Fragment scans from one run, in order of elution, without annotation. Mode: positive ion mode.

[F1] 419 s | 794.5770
184.0742 [391] 554.3595 [18] 603.5308 [45] 653.5512 [999] 792.0845 [19]

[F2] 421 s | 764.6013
184.0734 [51] 337.2750 [41] 361.2757 [253] 376.2590 [26] 378.2765 [127] 387.2909 [429] 389.3053 [45] 404.2943 [169] 435.3468 [49] 449.3291 [66] 473.3243 [59] 484.3655 [33] 508.3690 [33] 575.5059 [999] 579.5367 [213] 613.4851 [43] 623.5430 [179] 711.5600 [62] 713.5693 [57] 729.5677 [78] 746.5941 [502] 747.5945 [32]

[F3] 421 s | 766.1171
81.0694 [44] 184.0736 [316] 361.2794 [93] 362.2681 [47] 387.2844 [241] 388.2892 [145] 450.3139 [364] 509.3488 [166] 575.5041 [999] 575.5396 [59] 576.5069 [979] 576.5338 [202] 627.5524 [246] 628.5471 [277] 747.5706 [134] 747.6181 [100]

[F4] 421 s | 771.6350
184.0740 [187] 341.3056 [49] 342.3100 [42] 343.3129 [30] 344.3133 [11] 627.5338 [79] 628.5400 [157] 629.5438 [181] 630.5471 [999] 769.1757 [11]

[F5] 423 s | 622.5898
135.1186 [47] 209.1923 [42] 245.2263 [39] 256.2608 [43] 262.2535 [44] 263.2370 [85] 266.2885 [37] 280.2578 [44] 323.2605 [39] 324.2585 [55] 325.2380 [711] 338.2752 [96] 379.2849 [999] 379.3228 [42] 381.3056 [40] 522.5201 [214] 545.4566 [641] 587.4810 [145] 587.5033 [32] 587.5326 [33] 605.4824 [314] 622.5818 [106]

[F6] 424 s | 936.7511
277.2174 [34] 467.3749 [54] 505.3529 [32] 545.3827 [43] 573.4872 [38] 589.4827 [130] 611.4668 [74] 627.4636 [50] 743.5836 [37] 753.6018 [72] 759.5786 [27] 767.6191 [75] 783.6122 [57] 801.6263 [27] 849.6962 [101] 865.6915 [27] 867.7078 [268] 883.7051 [50] 885.7215 [23] 901.7057 [33] 918.7342 [70] 936.7479 [999]

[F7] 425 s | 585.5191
285.2423 [65] 286.2451 [117] 287.2498 [87] 288.2522 [41] 311.2528 [11] 314.2639 [11] 337.2729 [46] 338.2795 [49] 338.3043 [12] 339.2801 [100] 340.2830 [83] 548.4785 [74] 549.4749 [72] 549.5260 [13] 550.4805 [999] 567.5560 [35] 568.4994 [14]

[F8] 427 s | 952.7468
277.2164 [32] 313.2745 [28] 467.3735 [107] 505.3547 [22] 573.4886 [34] 589.4824 [104] 605.4762 [28] 611.4666 [37] 627.4614 [42] 637.4683 [19] 743.5823 [35] 753.6034 [64] 759.5754 [26] 767.6226 [34] 783.6155 [30] 794.6156 [35] 849.6992 [33] 865.6912 [27] 867.7067 [124] 883.7031 [60] 934.7357 [107] 952.7456 [999]

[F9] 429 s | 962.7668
277.2175 [28] 493.3890 [59] 505.3521 [27] 545.3824 [24] 599.5041 [46] 611.4666 [53] 615.4990 [100] 617.5075 [25] 627.4626 [41] 769.5927 [44] 779.6209 [66] 793.6349 [72] 809.6259 [58] 827.6466 [30] 875.7163 [81] 891.7045 [32] 893.7233 [255] 909.7208 [62] 911.7283 [38] 927.7322 [52] 944.7512 [72] 962.7631 [999]

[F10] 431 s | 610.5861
263.2381 [15] 264.2404 [19] 311.2595 [154] 312.2632 [252] 313.2649 [161] 337.2738 [140] 338.2785 [271] 339.2815 [214] 340.2939 [15] 573.4899 [28] 574.4916 [28] 575.4960 [999] 592.5640 [15] 593.5064 [216]

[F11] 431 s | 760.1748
60.0852 [11] 86.0970 [16] 125.0011 [50] 166.0648 [13] 184.0737 [999] 266.2866 [15] 313.2758 [30] 339.2891 [37] 339.3064 [14] 390.2893 [16] 618.5363 [13] 618.5563 [15] 741.6281 [36] 757.2349 [40]

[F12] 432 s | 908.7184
261.2222 [43] 277.2159 [43] 285.2423 [44] 439.3430 [172] 479.3737 [36] 489.3582 [59] 505.3532 [56] 529.3904 [34] 545.3847 [32] 545.4571 [106] 561.4521 [107] 595.4724 [35] 611.4675 [63] 699.5551 [29] 715.5492 [29] 739.5862 [73] 821.6691 [45] 823.6823 [162] 839.6786 [187] 872.6966 [39] 890.7032 [43] 908.7202 [999]

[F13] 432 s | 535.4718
81.0724 [12] 82.0724 [18] 83.0886 [13] 95.0937 [30] 121.1004 [14] 135.1151 [10] 149.1344 [18] 250.2579 [17] 252.2692 [58] 253.2733 [85] 264.2690 [702] 265.2719 [796] 265.3005 [12] 267.2379 [12] 270.2807 [15] 282.2792 [106] 283.2824 [110] 504.5127 [16] 505.5172 [109] 517.5174 [135] 533.8062 [29] 535.4750 [999]

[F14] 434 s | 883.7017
277.2161 [48] 351.2555 [9] 399.3285 [8] 467.3713 [8] 494.3950 [7] 524.4792 [7] 573.4897 [11] 576.4350 [10] 589.4808 [169] 601.4018 [9] 605.4818 [15] 606.5530 [32] 609.4551 [8] 627.4594 [121] 629.4768 [14] 769.6012 [13] 814.6743 [11] 832.6744 [16] 847.6748 [14] 865.6913 [135] 880.9044 [8] 883.6987 [999]

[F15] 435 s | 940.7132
277.2159 [25] 293.2113 [12] 439.3434 [11] 523.4741 [34] 549.4889 [40] 599.5029 [18] 605.4081 [14] 611.4644 [18] 613.4822 [48] 629.4779 [47] 633.4284 [12] 643.4595 [107] 659.4474 [30] 852.6100 [32] 869.6692 [12] 887.6647 [76] 889.6866 [21] 904.6895 [11] 905.6877 [125] 922.6915 [55] 923.6951 [114] 940.7107 [999]

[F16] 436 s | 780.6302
203.1786 [13] 227.1288 [40] 294.3184 [40] 307.3002 [34] 358.3129 [13] 361.2746 [58] 388.2947 [11] 389.3056 [51] 390.2787 [25] 390.3103 [84] 391.2806 [33] 391.3121 [58] 392.2917 [82] 483.3693 [84] 489.3583 [30] 507.3688 [171] 575.5041 [90] 611.5388 [19] 637.5455 [11] 639.5732 [999] 745.5980 [129]

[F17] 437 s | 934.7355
277.2172 [53] 293.2133 [57] 465.3590 [116] 489.3585 [44] 505.3537 [54] 571.4722 [71] 573.4893 [41] 587.4686 [73] 589.4846 [87] 605.4777 [100] 611.4694 [42] 627.4618 [96] 643.4564 [78] 765.6040 [46] 783.6138 [35] 847.6855 [44] 849.6990 [122] 865.6959 [197] 881.6913 [37] 883.7085 [61] 916.7274 [37] 934.7362 [999]

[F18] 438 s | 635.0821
67.0577 [13] 81.0721 [20] 95.0876 [19] 109.1021 [13] 121.1018 [14] 135.1175 [12] 149.1328 [12] 161.1329 [13] 245.2267 [25] 261.2220 [29] 263.2382 [47] 335.2599 [45] 336.2126 [13] 337.2749 [999] 338.2810 [20] 339.2906 [69] 525.4653 [23] 543.4774 [14] 599.5035 [602] 600.5084 [35] 617.5143 [498] 618.5170 [39]

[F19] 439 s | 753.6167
119.0870 [29] 133.1024 [24] 203.1796 [59] 204.1826 [34] 269.2266 [39] 270.2305 [38] 294.3168 [71] 295.3191 [60] 307.3012 [48] 308.3043 [38] 361.2749 [941] 362.2787 [999] 392.2933 [680] 393.2970 [600] 466.3290 [25] 467.3330 [30] 484.2823 [61] 485.2858 [87] 611.5408 [43] 612.5431 [514] 735.5506 [113] 751.1757 [50]

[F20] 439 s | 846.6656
184.0742 [183] 529.3928 [74] 531.3988 [161] 548.4136 [60] 549.4090 [62] 555.3723 [43] 564.4288 [38] 573.3809 [84] 575.5076 [263] 599.5048 [124] 601.5186 [168] 661.6008 [96] 687.5242 [38] 705.5856 [45] 784.6468 [45] 788.6163 [999] 793.6110 [35] 802.6619 [37] 811.6391 [76] 811.6649 [63] 828.6716 [553] 829.6346 [87]

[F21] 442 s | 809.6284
184.0729 [14] 437.3384 [13] 455.3536 [15] 473.3621 [22] 491.3669 [6] 509.3723 [7] 511.3764 [17] 527.3757 [8] 528.3772 [6] 529.3876 [120] 531.4057 [8] 547.4014 [11] 578.5255 [6] 597.4910 [12] 613.4913 [6] 668.5692 [12] 750.5829 [8] 779.6162 [11] 791.6176 [206] 792.6159 [7] 807.0811 [7] 809.6299 [999]

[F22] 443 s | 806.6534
184.0731 [69] 185.0767 [11] 227.1273 [30] 262.2527 [14] 264.2697 [24] 489.3602 [20] 491.3712 [13] 507.3685 [106] 509.3824 [74] 533.3842 [18] 575.5034 [16] 577.5184 [21] 601.5207 [85] 626.5864 [72] 628.6046 [15] 644.5960 [23] 665.5843 [56] 748.5912 [16] 771.6116 [167] 788.6326 [44] 789.6215 [43] 806.6489 [999]

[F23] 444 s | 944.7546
489.3585 [51] 491.3744 [69] 529.3903 [80] 595.4724 [39] 597.4873 [84] 599.5027 [42] 611.4694 [58] 613.4796 [40] 615.4979 [68] 627.4625 [68] 629.4761 [41] 631.4925 [42] 769.5981 [108] 786.6246 [35] 791.6204 [142] 809.6300 [146] 873.6985 [71] 875.7141 [256] 891.7084 [308] 909.7144 [214] 926.7343 [147] 944.7501 [999]

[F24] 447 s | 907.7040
277.2167 [21] 351.2541 [8] 399.3270 [15] 491.3752 [12] 547.4744 [17] 548.4774 [25] 604.5364 [8] 613.4847 [113] 625.4483 [10] 627.4629 [106] 628.4669 [10] 735.5930 [15] 784.6567 [9] 791.5980 [8] 793.5947 [10] 803.6243 [12] 807.6130 [12] 809.6337 [9] 838.6696 [14] 889.6918 [113] 904.8397 [9] 907.7037 [999]

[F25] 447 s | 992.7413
313.2746 [15] 321.1699 [12] 337.2737 [15] 411.3111 [14] 491.3723 [29] 535.3604 [10] 559.3637 [17] 573.4871 [10] 575.5037 [156] 601.5188 [73] 641.4411 [17] 643.4586 [12] 657.4365 [52] 659.4507 [43] 904.6395 [11] 905.6866 [20] 921.6788 [13] 923.7012 [18] 939.6936 [123] 957.7069 [20] 974.7230 [18] 992.7402 [999]

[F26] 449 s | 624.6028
59.0637 [16] 81.0729 [16] 95.0870 [20] 123.1185 [18] 211.2055 [30] 245.2280 [38] 263.2371 [139] 264.2694 [23] 325.2383 [57] 327.2541 [818] 338.2791 [21] 353.2691 [150] 379.2857 [999] 381.3008 [122] 407.3168 [355] 435.3484 [112] 491.4104 [112] 519.4427 [340] 547.4734 [570] 589.5098 [106] 607.5029 [43] 622.5485 [25]

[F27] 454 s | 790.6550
184.0736 [304] 185.0769 [70] 186.0780 [24] 262.2545 [62] 264.2697 [93] 387.2924 [18] 493.3487 [22] 517.3520 [36] 575.5048 [73] 601.5202 [95] 601.5469 [18] 603.5309 [24] 605.5516 [999] 610.5950 [78] 612.6165 [21] 618.5176 [20] 628.6074 [35] 730.5710 [23] 737.5677 [19] 755.5940 [23] 772.6092 [49] 788.1287 [18]

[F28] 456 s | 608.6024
263.2657 [50] 311.2617 [78] 313.2722 [111] 313.3051 [28] 327.0771 [87] 337.2752 [49] 352.2600 [32] 383.1418 [84] 384.1442 [68] 439.2023 [242] 440.2097 [276] 467.3698 [52] 495.2686 [194] 496.2694 [999] 551.3250 [49] 551.3395 [45] 552.3331 [729] 553.0293 [32] 573.4872 [73] 575.5027 [62] 590.4915 [63] 590.5918 [160]

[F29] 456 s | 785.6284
184.0739 [43] 277.2164 [10] 313.2744 [8] 437.3404 [15] 455.3509 [18] 467.3743 [6] 473.3640 [20] 491.3709 [15] 493.3844 [8] 503.3737 [29] 505.3550 [23] 507.4039 [6] 511.3797 [26] 528.3751 [8] 529.3886 [150] 547.4009 [15] 613.4826 [21] 671.5223 [6] 755.6182 [7] 757.6339 [10] 767.6204 [218] 785.6284 [999]

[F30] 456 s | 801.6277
125.0011 [28] 184.0736 [999] 185.0769 [249] 186.0781 [70] 277.2165 [62] 313.2736 [43] 317.2478 [37] 329.2510 [31] 435.3263 [34] 453.3367 [72] 467.3763 [46] 471.3480 [74] 507.4043 [146] 527.3748 [155] 545.3848 [659] 589.4847 [118] 629.5139 [43] 755.6170 [42] 757.6003 [34] 765.6033 [87] 783.6151 [805] 784.6192 [36]

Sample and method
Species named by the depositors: Homo sapiens/Rattus norvegicus
Method: QTOF positive mode
Dataset: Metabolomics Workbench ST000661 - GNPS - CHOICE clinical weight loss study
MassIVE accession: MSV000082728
